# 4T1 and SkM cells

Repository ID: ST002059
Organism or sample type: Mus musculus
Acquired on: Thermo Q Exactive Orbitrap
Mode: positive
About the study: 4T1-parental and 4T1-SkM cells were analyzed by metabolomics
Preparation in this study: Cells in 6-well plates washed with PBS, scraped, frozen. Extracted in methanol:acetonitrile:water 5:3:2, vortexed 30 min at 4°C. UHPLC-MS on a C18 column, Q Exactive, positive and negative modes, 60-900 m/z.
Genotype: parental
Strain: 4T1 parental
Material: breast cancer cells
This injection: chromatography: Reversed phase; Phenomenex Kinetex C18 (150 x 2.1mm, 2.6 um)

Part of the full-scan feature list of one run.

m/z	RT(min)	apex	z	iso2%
378.321	1.95	4.2e4	-	-
216.141	1.95	3.1e4	-	-
360.311	1.95	2.1e4	-	-
227.200	1.95	2.0e4	-	-
445.185	1.95	1.9e4	-	-
173.201	1.95	1.9e4	-	-
94.065	1.95	1.6e4	-	-
334.295	1.96	3.4e5	1	-
158.190	1.96	1.0e5	-	-
476.264	1.96	7.6e4	-	-
448.233	1.96	7.2e4	1	-
110.522	1.96	6.3e4	-	-
570.355	1.96	4.8e4	1	-
260.222	1.96	4.5e4	-	-
836.615	1.96	3.0e4	1	-
360.238	1.96	3.0e4	-	-
746.605	1.96	3.0e4	-	-
758.568	1.96	2.7e4	-	-
356.278	1.96	2.7e4	-	-
815.694	1.96	2.6e4	-	-
92.037	1.96	2.2e4	-	-
453.188	1.96	2.2e4	-	-
185.154	1.96	2.2e4	-	-
83.042	1.96	2.1e4	-	-
187.130	1.96	1.9e4	-	-
226.951	1.96	1.8e4	-	-
398.340	1.96	1.7e4	-	-
332.331	1.96	1.5e4	-	-
101.060	1.96	1.3e4	-	-
105.070	1.96	1.3e4	-	-
370.258	1.96	7.1e4	-	-
83.046	1.96	5.0e4	-	-
398.290	1.96	3.4e4	-	-
83.085	1.96	2.3e4	-	-
812.614	1.96	2.2e4	-	-
364.269	1.97	1.8e5	-	-
276.217	1.97	1.4e5	-	-
813.684	1.97	1.1e5	-	-
319.211	1.97	9.4e4	-	-
736.575	1.97	4.5e4	-	-
191.104	1.97	3.6e4	-	-
404.264	1.97	2.3e4	-	-
139.112	1.97	1.7e4	-	-
213.102	1.97	1.7e4	-	-
176.143	1.97	1.3e4	-	-
271.226	1.97	1.3e4	-	-
770.604	1.97	1.3e4	-	-
418.298	1.97	1.2e4	-	-
151.112	1.97	9.4e4	-	-
423.288	1.97	9.4e4	-	-
169.122	1.97	6.9e4	-	-
133.101	1.97	5.9e4	-	-
357.301	1.97	2.2e4	-	-
197.154	1.97	2.1e4	-	-
284.331	1.97	1.7e4	-	-
214.180	1.98	2.8e5	1	-
144.138	1.98	1.1e5	-	-
227.164	1.98	6.7e4	-	-
259.238	1.98	6.6e4	-	-
317.196	1.98	5.3e4	-	-
474.269	1.98	4.9e4	-	-
258.206	1.98	4.8e4	-	-
782.567	1.98	4.0e4	1	-
244.227	1.98	3.2e4	-	-
236.162	1.98	3.1e4	-	-
810.600	1.98	3.0e4	1	-
756.551	1.98	2.0e4	-	-
183.988	1.98	1.8e4	-	-
179.143	1.98	1.7e4	-	-
344.316	1.98	1.6e4	-	-
339.178	1.98	1.5e4	-	-
215.164	1.98	1.2e4	-	-
794.605	1.98	9.6e3	-	-
322.186	1.99	2.2e5	-	-
295.226	1.99	1.2e5	1	-
299.110	1.99	7.9e4	-	-
814.687	1.99	6.3e4	-	-
270.315	1.99	4.8e4	-	-
399.237	1.99	2.4e4	-	-
462.305	1.99	2.0e4	-	-
158.964	1.99	1.8e4	-	-
267.185	1.99	1.8e4	-	-
230.175	1.99	1.8e4	-	-
96.922	1.99	1.3e4	-	-
122.924	1.99	1.0e4	-	-
228.232	1.99	8.9e3	-	-
331.247	1.99	2.8e5	1	-
353.230	1.99	8.4e4	-	-
277.128	1.99	7.2e4	-	-
313.237	1.99	5.2e4	-	-
350.217	1.99	3.8e4	-	-
434.274	1.99	2.3e4	-	-
348.274	1.99	2.2e4	-	-
474.248	1.99	1.5e4	-	-
812.542	1.99	1.2e4	-	-
163.112	2.00	4.2e4	-	-
376.305	2.00	3.9e4	-	-
186.091	2.00	2.5e4	-	-
418.280	2.00	1.1e4	-	-
149.023	2.01	2.1e5	-	-
